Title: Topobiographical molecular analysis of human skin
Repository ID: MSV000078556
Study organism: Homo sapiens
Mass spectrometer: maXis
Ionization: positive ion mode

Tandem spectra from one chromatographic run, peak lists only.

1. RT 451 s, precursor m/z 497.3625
179.1067	29
207.1045	28
219.1302	25
241.2160	23
245.9469	33
254.2509	26
259.1265	26
261.1496	47
282.2377	23
284.2060	30
285.1826	23
289.1700	23
301.1777	25
312.2546	31
313.2536	28
327.2285	28
341.2523	78
343.2277	25
344.2271	34
345.2157	41
353.2474	25
359.2318	51
365.2928	43
369.2050	26
382.2397	25
395.2436	28
395.2989	25
396.3000	23
407.2886	25
408.3000	27
411.2962	43
422.3130	48
423.2839	36
465.3411	100
467.5033	24
495.3515	89

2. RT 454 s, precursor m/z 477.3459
123.0810	12
125.1017	12
135.1167	10
149.0900	12
163.1429	12
172.9581	10
188.1598	15
201.1706	9
202.1705	12
207.1329	9
210.1006	11
213.1648	12
227.1804	10
231.2080	10
249.1860	14
259.2578	9
273.0937	10
273.2087	12
299.3579	8
315.2690	15
327.0903	17
332.2112	15
344.3193	14
362.2328	6
363.1798	10
367.3118	12
395.2950	12
421.3482	15
429.1989	9
437.3800	8
439.1205	9
439.3538	12
457.3748	8
459.3252	10
459.3763	11
477.3405	100

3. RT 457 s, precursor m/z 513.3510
108.9934	36
233.1207	38
241.2222	40
244.2685	43
249.1487	35
261.1669	44
263.1701	34
266.8841	41
267.1610	37
268.1659	36
286.1879	34
287.2049	38
298.2313	50
300.1603	40
321.2031	37
339.2375	50
355.2483	39
357.2380	39
371.2657	40
372.2266	39
373.2711	39
377.2243	35
379.1584	35
381.2857	44
389.2676	37
390.2650	39
395.3029	54
397.2696	100
412.2987	37
421.2829	34
425.2686	34
439.3456	39
465.3426	38
479.3177	34
495.3508	35
511.3430	71

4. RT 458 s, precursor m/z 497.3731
161.0915	5
215.1791	5
219.1390	5
219.1714	5
221.1156	5
227.1881	5
249.1578	8
259.1673	8
261.1508	5
273.1758	5
274.1597	5
287.1914	5
299.1996	5
328.2677	6
339.2343	5
341.2543	7
344.2419	11
355.2572	8
365.2895	5
368.2654	5
381.2781	17
382.2827	9
399.2844	6
407.2952	5
411.3198	5
415.2219	6
430.3288	5
439.3274	10
440.3189	9
448.4265	5
465.3380	24
466.3460	9
479.3637	9
483.3630	5
495.3555	18
497.3673	100

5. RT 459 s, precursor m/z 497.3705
217.1238	5
219.1361	5
249.1465	5
250.1446	5
254.2495	5
261.1517	17
261.1797	5
274.1498	4
275.1288	4
290.1924	4
301.1501	4
314.2648	4
342.2519	6
343.2277	9
345.2371	7
355.2296	5
355.2701	7
365.2863	5
366.3138	4
379.2668	4
381.2768	17
395.3004	5
399.2873	11
400.3213	4
407.2981	4
408.3081	4
411.2954	6
413.2747	4
421.3135	7
423.2858	6
439.3274	5
447.3195	4
465.3431	33
479.3592	8
495.3489	14
497.3686	100

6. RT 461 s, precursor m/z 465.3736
123.1207	13
137.1357	9
191.1702	8
199.0688	11
215.1791	8
351.2110	14
351.2968	10
451.2065	10
463.3130	12
463.8335	6
465.3772	100

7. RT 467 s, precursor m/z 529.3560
123.0391	19
166.0981	11
175.1124	10
211.0993	11
233.1660	11
258.1924	11
268.1529	13
285.1960	12
289.1797	25
297.2225	45
297.2692	13
298.2275	20
301.1777	17
313.2165	18
321.2223	12
327.2090	12
329.2093	15
331.2254	15
339.2240	33
339.2380	18
371.2567	10
397.2769	100
398.2776	29
399.2810	16
401.2093	12
413.2656	12
439.2811	15
440.2899	10
441.2071	11
453.3130	13
455.3228	29
456.3241	17
470.9286	13
482.3665	10
511.3338	11
529.3572	34

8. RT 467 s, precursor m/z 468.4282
95.0855	4
100.1216	5
125.1017	4
135.1144	4
227.2540	5
249.1578	4
255.2223	4
261.2473	4
267.0917	4
271.1938	5
273.1430	4
273.1791	4
280.9560	3
281.2228	3
290.2907	4
313.2544	4
314.2542	4
332.1894	3
333.1980	3
333.2960	5
380.2203	4
382.3137	4
396.3040	4
397.3540	5
409.3900	3
450.4041	5
451.4812	4
452.4212	4
455.3820	3
460.2037	4
465.3769	100
465.7503	4
466.2655	4
466.3803	75
466.9014	3
468.4239	66

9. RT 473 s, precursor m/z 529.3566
101.0632	12
123.0451	13
203.1900	11
217.1161	17
258.8352	9
262.1224	11
271.2052	17
276.1624	10
295.1513	15
297.2235	100
298.2251	17
305.2081	12
311.2368	12
313.2242	17
314.2212	9
327.1982	14
327.2331	15
329.2122	15
339.2323	36
371.2611	29
387.2522	44
389.2707	25
390.2861	10
397.2771	39
398.2867	25
411.2988	21
429.3061	10
431.2990	10
439.2856	23
440.3009	14
455.3205	29
471.3041	15
497.3380	12
511.3340	12
527.3564	10
529.3594	71

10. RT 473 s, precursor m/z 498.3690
161.1420	34
205.1254	29
211.0588	27
215.1821	24
217.1355	30
234.1693	23
254.2826	26
261.1456	24
272.2824	23
289.1740	23
297.2214	25
313.2149	26
328.2317	23
331.2394	40
339.2412	46
343.2317	32
345.2464	26
353.2754	30
355.2556	45
365.2905	60
381.2820	46
386.2713	24
387.2649	24
397.2708	23
399.2912	24
411.2834	24
421.3214	27
423.3109	24
424.3053	26
439.3344	24
465.3430	32
479.3608	46
480.3535	25
495.3475	36
496.3633	27
498.3750	100

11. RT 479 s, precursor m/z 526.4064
91.0542	15
109.0266	11
123.0428	45
134.0184	14
163.0761	13
180.1410	13
189.1597	15
207.1071	14
207.1787	14
217.1177	13
218.1214	11
219.1361	13
227.0928	15
228.1485	13
231.1415	13
236.1764	15
249.1546	14
275.2245	14
282.2845	11
296.2036	11
297.2202	100
298.2310	13
311.2383	27
313.2158	34
330.1913	12
339.2311	40
340.2415	14
353.2417	23
354.2613	24
355.2371	13
355.2722	15
371.2487	20
397.2768	35
439.2873	12
453.2919	15
497.3203	12

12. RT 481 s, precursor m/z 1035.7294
131.0872	4
137.0588	5
208.1073	5
227.0857	8
229.1606	6
261.1508	5
285.1792	6
297.2221	42
298.2339	16
311.2363	6
313.2142	10
321.1996	5
327.2251	5
329.2126	5
339.2328	20
341.2533	4
355.2624	9
371.2635	5
379.2629	4
397.2740	22
398.2852	8
413.2787	8
439.2998	5
443.9814	5
446.2684	5
487.2672	5
495.3528	6
524.4067	6
529.3546	100
530.3621	38
531.3584	7
532.3654	7
532.4099	4
561.3155	6
593.3472	5
799.6669	5

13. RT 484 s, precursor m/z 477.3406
159.1234	5
193.1665	4
199.1586	3
200.1563	4
203.1843	4
213.1677	3
215.1861	3
216.1847	4
217.2004	4
220.1779	4
224.1791	4
229.1975	4
230.2050	4
243.2189	4
245.1895	5
251.2090	4
255.1556	5
265.1712	4
275.2410	3
327.3153	3
333.2706	4
342.2887	4
357.3358	4
365.2828	4
389.2912	4
397.3421	3
439.3629	8
439.4165	3
440.3701	5
441.3408	4
456.3588	4
457.3719	9
460.3915	4
474.3680	7
475.3809	13
477.3394	100

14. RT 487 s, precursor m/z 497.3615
129.0660	8
195.1029	8
209.1218	8
217.1179	8
228.1905	8
232.1451	9
262.1546	7
263.1650	8
275.1684	9
285.1890	9
287.1644	7
290.1856	8
297.2238	18
327.1920	10
331.2277	8
339.2327	14
340.2347	9
342.2188	7
343.2428	11
345.2353	9
353.2417	8
355.2783	7
359.2069	8
365.2864	48
366.2914	14
367.2966	10
381.3148	9
397.2668	8
398.2744	8
411.2957	9
413.2666	8
466.3729	8
479.3579	9
494.7376	9
495.3482	29
497.3686	100

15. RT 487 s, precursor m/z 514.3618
199.0991	32
211.0927	66
217.2059	32
233.1174	28
265.1518	30
267.1506	34
274.1992	35
285.1851	31
297.2211	100
297.2555	29
313.2219	28
317.1699	32
331.2275	34
339.2815	28
355.2521	29
356.2800	29
357.2794	30
372.0923	32
372.2727	34
389.2731	30
393.2413	28
397.2789	56
398.2843	32
413.2611	34
414.2740	28
415.2823	30
423.2939	32
455.3291	42
479.3134	32
481.3448	28
495.3591	38
510.8601	32
511.3425	82
511.4874	29
511.8361	32
512.3525	32

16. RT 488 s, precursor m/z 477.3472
139.1133	10
149.8584	11
161.1016	8
175.1124	13
180.1224	9
203.1730	13
211.1629	11
215.1821	14
225.1898	8
231.2050	9
236.1550	5
237.1586	12
257.1898	11
263.1959	11
280.2364	8
287.1577	9
297.2212	10
305.2856	12
343.2720	9
344.2714	9
353.2866	11
369.3044	12
376.2129	10
379.2823	6
398.0918	6
407.2959	9
409.2692	9
439.1289	11
439.3540	13
477.3428	100

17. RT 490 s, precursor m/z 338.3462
93.0695	24
99.0775	19
100.1136	22
109.1025	37
114.0913	23
115.0922	21
121.1008	25
125.1326	26
139.1508	20
142.9160	26
145.0976	20
163.1454	23
212.2308	19
213.1619	19
213.2084	19
221.2318	24
226.2212	18
228.8610	18
240.2378	20
241.2006	20
241.2408	21
247.2509	21
251.2689	20
254.2382	21
256.2688	23
261.2601	20
266.1795	17
268.2686	26
296.3488	29
301.2606	19
303.3093	43
304.3151	25
305.3168	19
321.3146	37
336.2329	24
338.3455	100

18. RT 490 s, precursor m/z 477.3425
143.1134	13
161.1345	13
193.1610	11
196.1191	14
203.1813	9
215.1091	14
244.2188	9
257.1293	9
258.1190	12
267.1474	9
271.1709	9
274.1564	9
274.2289	12
283.1775	12
302.2384	11
315.2635	7
322.2628	6
325.2583	11
339.1936	7
355.9910	8
363.0547	8
366.2605	8
379.2939	5
386.3143	12
393.3399	8
459.3763	6
462.3482	8
463.8035	6
473.8683	10
477.3389	100

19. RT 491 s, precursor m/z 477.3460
97.0938	11
113.0951	8
126.0982	11
137.1310	13
141.0106	8
143.1158	12
161.1307	12
199.1445	8
215.1879	9
219.2038	9
223.1558	9
229.2072	10
230.1990	13
237.1586	11
237.1892	9
245.1833	6
257.2218	7
265.1777	8
288.7271	5
303.2351	10
355.2633	10
367.3118	6
385.2712	10
394.3504	8
421.3319	6
438.5331	5
462.4509	7
474.2277	9
474.4443	10
475.3722	7
477.3420	100

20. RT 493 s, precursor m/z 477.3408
162.1308	8
164.1123	10
187.1516	7
202.9009	12
217.1911	12
267.1799	9
267.2157	9
281.2295	7
303.2316	8
321.3243	9
331.8197	5
332.0480	7
333.0927	6
342.2188	5
391.1968	5
391.7242	5
407.3080	9
421.2543	10
423.3593	7
441.8173	8
475.3589	9
477.3401	100

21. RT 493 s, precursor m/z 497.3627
190.0909	8
195.1024	11
209.1215	9
220.1265	9
223.1372	19
243.1693	9
249.1446	14
250.1572	10
261.1491	10
277.1351	9
297.2193	19
298.2405	9
311.2432	9
313.2536	14
329.2090	10
331.2319	23
332.2293	10
339.2461	10
353.2642	9
355.2634	19
357.2794	11
365.2334	11
365.2863	26
371.2564	8
379.3060	10
381.2746	15
399.2928	14
407.3172	9
436.3241	10
465.3350	11
479.3633	10
480.3634	9
481.9559	11
495.3129	9
495.3596	18
497.3695	100

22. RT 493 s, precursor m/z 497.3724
109.0682	15
162.1080	9
195.0994	28
217.1179	10
249.1534	18
250.1540	12
254.2509	10
257.2281	10
261.1523	10
297.2242	32
305.1674	12
313.2149	12
331.2410	16
332.2257	17
339.2332	14
340.2347	12
343.2204	11
345.2538	12
355.2693	37
356.2699	25
365.2885	26
366.2906	10
394.2911	10
397.2747	11
407.2798	17
411.2796	12
421.3237	10
422.3082	10
441.3449	10
465.3520	16
479.3569	9
485.3241	13
494.3395	9
495.3553	19
495.3812	25
497.3693	100

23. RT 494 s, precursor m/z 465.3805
109.1076	11
241.2160	12
243.0018	9
243.7310	7
302.8958	8
359.8745	7
381.3085	11
419.3459	9
447.3616	5
459.4445	8
461.8223	6
462.5621	8
463.3617	17
463.6750	6
465.3752	100

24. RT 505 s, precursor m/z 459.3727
203.1765	8
205.1967	6
215.1821	8
217.1576	9
217.1960	7
219.1767	9
227.1875	8
231.2059	6
257.2281	7
263.1927	7
271.2083	6
281.1936	8
285.2711	8
287.2294	7
290.2534	6
301.2901	6
303.2296	6
309.2267	6
313.2515	8
315.2413	6
335.2408	9
339.2830	9
363.2723	6
363.3125	6
377.2972	7
384.3012	10
393.3242	7
409.3865	9
411.4031	8
439.3604	16
440.3684	11
441.3742	7
443.3764	6
456.3615	15
457.3727	37
459.3742	100

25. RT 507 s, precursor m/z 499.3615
95.0855	9
143.1134	11
195.1046	12
231.1415	10
245.2082	8
249.1529	10
254.2542	11
254.2985	12
263.1636	18
268.1790	10
273.1726	9
273.2712	10
287.2083	9
297.2221	26
298.2278	14
305.2126	9
331.2318	19
339.2336	10
343.2346	9
355.2643	41
356.2639	9
365.2884	10
366.2909	10
379.3006	9
381.2776	12
407.2970	9
412.2968	9
423.3430	14
424.3749	9
439.3206	9
463.3624	11
465.3540	15
479.3556	9
482.4582	10
495.3351	10
497.3659	100

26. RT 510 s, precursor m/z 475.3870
121.1008	48
123.1075	59
125.0995	71
127.0806	93
135.1167	71
149.1313	59
155.1095	82
159.1159	77
163.1556	66
185.0920	100
189.1624	71
201.1622	38
207.1873	75
209.1560	52
215.1470	87
217.1179	57
217.1976	77
231.2081	85
239.1784	84
241.2068	89
245.2269	82
246.1216	64
251.1806	71
262.1707	61
273.2613	64
283.2009	71
287.2824	80
297.2589	62
301.2848	43
324.2762	72
350.2611	49
354.2892	57
355.2596	64
400.3333	69
442.3735	43
472.2503	72

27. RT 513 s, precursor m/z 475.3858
92.0629	88
97.0683	100
109.1023	87
119.0868	92
121.1052	78
126.0959	63
133.0966	60
143.1134	73
147.1148	73
162.1358	72
177.1264	67
185.1241	67
191.1815	75
204.1487	83
216.1840	77
225.1791	88
231.1324	77
235.1657	88
239.1753	63
269.1962	68
271.1742	87
273.2745	67
300.2643	72
304.2751	58
305.2091	68
331.2508	78
363.2822	77
383.3314	67
385.3259	75
408.3161	80
421.3360	65
437.3343	68
439.3665	60
440.3635	83
471.4294	62
475.3860	98

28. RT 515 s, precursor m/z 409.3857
107.0872	12
109.1029	12
111.1197	11
144.0978	12
149.1337	12
169.0954	12
197.1455	14
202.1621	12
203.1832	19
213.1689	19
214.1766	11
227.1789	12
232.2123	12
234.2363	16
243.2107	18
245.2362	23
256.2211	12
257.2283	12
259.2450	22
260.2452	13
269.2252	13
271.2452	30
272.2365	13
283.2471	13
284.2429	20
285.2563	13
286.2651	12
337.3002	17
352.3190	12
353.3227	20
358.2990	12
367.3354	12
376.3150	16
407.3683	22
407.4685	15
409.3891	100

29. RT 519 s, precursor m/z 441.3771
95.0836	10
109.1027	20
120.0898	11
137.1287	12
161.1370	11
163.1496	11
189.1633	19
194.1325	11
201.1662	11
203.1766	43
211.1566	10
215.1780	19
217.1995	11
219.2009	11
229.1956	17
231.2174	11
247.1681	15
257.2314	18
271.2484	35
275.2410	17
285.2733	12
287.2706	11
289.2580	15
295.2459	11
297.2699	12
301.2530	12
305.2508	18
327.2738	11
343.3051	13
407.3745	23
421.3607	18
423.3638	34
425.3848	100
426.3856	28
439.3615	51
441.3826	66

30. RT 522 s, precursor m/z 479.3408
231.2111	10
269.1570	9
277.1814	9
339.2376	13
339.2742	7
365.2866	10
365.3246	13
384.2685	5
470.5488	6
477.1429	18
477.3420	100

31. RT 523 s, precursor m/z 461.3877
107.0872	18
123.1185	19
124.1226	20
133.1035	31
135.1180	18
181.1248	18
187.1163	18
193.1969	18
200.1676	22
201.1686	20
205.1937	33
207.0843	18
218.2001	33
231.2202	40
243.2169	19
244.1908	18
261.2672	20
269.1977	19
271.2470	19
283.2612	23
287.2643	23
299.1859	19
301.2919	23
309.2308	23
324.2488	21
348.3318	20
353.2604	18
375.3106	19
380.3034	21
383.3333	36
405.3180	30
409.3819	36
441.3746	24
443.3668	23
459.3691	97
461.3851	100

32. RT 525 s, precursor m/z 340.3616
76.0202	7
109.1035	8
111.1176	4
114.0936	7
122.1054	6
170.1575	5
178.1630	8
181.1650	8
184.1812	8
186.1408	10
186.1869	8
187.1489	10
191.1840	5
195.1704	5
200.2013	7
215.1762	8
220.2062	5
228.2326	7
237.2229	5
240.2439	5
242.2582	6
247.2464	7
248.2450	6
254.2858	7
257.2218	7
268.2995	7
272.2463	6
296.3132	6
296.3371	6
303.3065	9
304.3137	5
312.3285	5
321.3262	11
338.2840	19
338.3394	10
340.3605	100

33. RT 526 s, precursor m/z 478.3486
123.1185	22
145.1096	21
159.1184	22
175.1519	18
199.1165	18
203.0907	16
217.1179	14
257.2345	28
283.0670	10
285.2498	15
289.2580	26
295.2322	14
299.2788	16
311.2607	14
324.6882	15
327.2379	20
341.2408	17
365.2912	17
369.3159	21
421.2951	14
423.3266	14
441.3658	21
460.3745	25
460.5494	10
463.3410	14
464.6992	11
471.8786	12
475.3199	9
475.3762	14
478.3457	100

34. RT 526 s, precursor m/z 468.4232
81.9752	15
91.8760	11
193.1637	8
201.1735	11
244.2582	14
271.1873	7
313.2624	10
334.3172	8
348.3355	12
365.2828	14
394.1529	13
397.3461	11
400.9941	12
426.4056	8
427.4248	10
452.3988	13
465.3755	72
466.3831	100
468.4227	8

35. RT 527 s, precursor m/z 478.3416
93.0733	42
145.1072	44
200.1563	20
203.1815	27
230.1568	32
239.0892	26
243.2220	26
246.1903	28
260.2195	26
267.2124	28
288.2812	14
289.2445	24
313.2184	38
341.2077	35
365.2828	21
367.3042	28
380.3056	29
381.3032	38
397.2946	25
407.2944	28
408.3362	25
422.3409	21
423.3348	42
475.2548	34
475.3155	29
475.3676	31
476.4002	17
478.3394	100

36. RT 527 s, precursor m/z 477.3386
108.0940	6
145.1048	9
146.1105	7
192.1891	5
201.1622	5
213.1718	7
215.1704	5
217.2000	5
219.1773	5
231.2081	5
233.2267	4
239.1846	6
241.2130	5
243.1351	5
245.2300	8
254.2477	6
256.8773	5
257.1133	5
269.1560	7
270.1610	6
272.1807	5
273.1923	7
273.2482	5
289.2648	5
290.1043	5
301.3020	5
311.2502	5
329.3136	6
337.2184	5
340.2715	5
356.3288	5
363.1722	5
411.3956	5
433.3461	6
440.3719	5
477.3417	100

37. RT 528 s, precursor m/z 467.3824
107.0810	8
121.1008	9
189.1679	7
193.1029	7
214.1417	6
226.2626	13
244.2561	6
257.2249	6
267.9901	6
268.0128	5
272.2069	6
283.0369	5
298.2061	7
321.2816	6
345.3166	7
366.3594	5
381.3241	11
382.3253	8
396.1378	4
409.3900	7
411.3966	5
448.3887	9
463.9492	4
464.3698	6
464.4934	7
464.9822	7
465.1624	6
465.2482	4
465.3761	100
465.5615	3
467.3871	10

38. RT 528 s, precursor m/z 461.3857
109.0993	11
121.0986	12
141.0578	11
149.1328	17
163.1477	13
176.0771	11
188.1625	13
191.1794	17
205.1992	10
215.1441	12
216.1869	11
217.1954	20
223.9856	10
229.1637	15
231.2147	18
232.2133	12
243.1809	18
243.2065	10
259.2468	11
268.1887	10
285.2640	11
287.2799	15
323.2419	19
327.2810	16
339.2815	10
351.2796	15
354.3267	11
355.3495	10
365.3005	13
392.3090	16
393.3224	23
409.3838	14
422.3654	11
458.4730	11
459.3735	21
461.3864	100

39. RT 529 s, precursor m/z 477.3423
119.0846	5
123.1185	5
201.0888	4
202.0885	6
203.1049	4
209.2337	3
217.1941	6
231.1294	3
234.1632	8
243.8117	3
245.1958	7
246.2309	6
252.2030	5
258.2372	3
269.1635	5
340.2164	8
365.2858	5
383.3372	5
405.2913	3
407.2959	4
450.8686	5
460.2720	7
474.1281	3
474.2277	2
475.4326	3
477.3438	100

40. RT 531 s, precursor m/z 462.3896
91.0561	50
107.0840	37
112.0842	37
115.0218	39
145.0689	37
147.1172	68
153.0725	40
177.1630	35
191.1812	44
204.1778	38
205.2080	39
211.1716	35
217.1942	40
227.1491	35
229.1771	41
232.2133	39
234.2272	42
244.2219	50
263.2411	46
269.1929	38
271.2430	52
305.0636	36
311.2327	42
314.2965	39
315.3094	35
324.2439	38
353.3352	35
379.3133	44
380.3250	41
409.3900	38
412.3856	36
418.3202	41
424.3852	34
459.3706	72
460.2720	34
460.3780	100
